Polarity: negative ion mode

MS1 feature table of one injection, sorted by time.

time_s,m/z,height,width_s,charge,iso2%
773,195.808,1.1e1,3,-,-
773,325.190,1.0e1,6,-,-
773,208.823,8.1e0,3,-,-
773,134.989,6.1e0,4,-,-
773,144.921,1.8e1,4,-,-
773,112.988,9.1e0,11,-,-
773,183.013,7.1e0,5,-,-
773,300.865,4.9e0,4,-,-
774,405.265,2.0e1,4,-,-
774,263.165,1.9e1,4,-,-
775,112.982,1.0e1,4,-,-
775,153.867,9.3e0,3,-,-
775,164.837,5.1e0,4,-,-
775,908.456,3.0e0,4,-,-
775,102.945,1.5e1,5,-,-
775,103.921,8.1e0,6,-,-
775,160.850,7.8e0,5,-,-
776,405.272,2.3e1,9,-,-
776,170.836,2.2e1,3,-,-
776,125.875,1.5e1,3,-,-
776,168.840,1.7e1,8,-,-
776,113.924,1.3e1,4,-,-
776,195.810,9.1e0,5,-,-
777,137.010,2.6e1,13,-,-
777,162.841,1.1e1,3,-,-
777,518.962,1.0e1,5,-,-
777,163.870,7.7e0,4,-,-
778,114.937,2.4e1,6,-,-
778,101.937,1.4e1,4,-,-
778,135.898,8.1e0,4,-,-
779,311.169,4.7e1,8,-,-
779,102.949,1.9e1,10,-,-
779,125.929,3.1e1,14,-,-
779,172.835,2.0e1,4,-,-
779,162.980,5.4e0,2,-,-
780,114.933,1.6e1,7,-,-
780,112.985,1.5e1,3,-,-
780,153.871,6.1e0,6,-,-
780,117.928,3.7e1,17,-,-
781,197.811,1.6e1,6,-,-
782,118.931,1.5e1,6,-,-
782,126.931,4.1e0,4,-,-
782,117.930,3.7e1,6,-,-
782,137.011,2.1e1,6,-,-
783,112.982,9.1e0,5,-,-
784,486.284,1.8e1,9,-,-
784,325.185,1.4e1,6,-,-
785,101.929,1.4e1,6,-,-
785,113.930,1.2e1,5,-,-
785,125.898,7.1e0,5,-,-
785,170.832,2.4e1,8,-,-
785,199.855,2.1e1,6,-,-
785,144.926,1.5e1,3,-,-
786,176.861,8.1e0,9,-,-
787,200.856,1.5e1,4,-,-
787,174.826,8.0e0,4,-,-
787,118.994,6.1e0,3,-,-
787,264.160,5.1e0,4,-,-
788,486.293,2.1e1,5,-,-
788,274.791,1.0e1,6,-,-
788,157.864,5.1e0,4,-,-
788,199.804,4.1e0,6,-,-
788,143.995,3.0e0,4,-,-
789,206.977,1.0e1,8,-,-
791,159.878,8.1e0,6,-,-
791,114.931,1.4e1,3,-,-
791,173.877,1.2e1,5,-,-
791,216.855,1.0e1,3,-,-
791,127.863,7.8e0,4,-,-
792,144.922,1.9e1,5,-,-
792,208.821,1.0e1,6,-,-
792,168.834,1.6e1,4,-,-
792,183.847,7.1e0,4,-,-
793,137.008,2.6e1,20,-,-
793,339.206,7.1e0,6,-,-
793,117.927,3.4e1,11,-,-
793,113.930,1.1e1,3,-,-
794,146.935,9.1e0,4,-,-
794,162.991,6.1e0,4,-,-
794,172.832,2.0e1,7,-,-
794,174.830,9.7e0,5,-,-
795,101.932,1.2e1,4,-,-
795,168.843,1.4e1,5,-,-
796,263.166,2.1e1,5,-,-
796,178.981,1.2e1,4,-,-
797,264.163,7.1e0,5,-,-
797,159.870,6.1e0,5,-,-
797,155.870,5.1e0,6,-,-
797,429.810,5.1e0,4,-,-
798,172.866,1.3e1,6,-,-
798,117.930,3.1e1,4,-,-
798,199.855,2.3e1,3,-,-
799,293.178,1.2e1,4,-,-
799,263.161,1.4e1,4,-,-
799,129.934,6.1e0,4,-,-
800,117.926,3.0e1,3,-,-
800,311.169,2.3e1,6,-,-
800,168.839,1.6e1,8,-,-
800,216.853,1.2e1,5,-,-
800,486.284,2.0e1,5,-,-
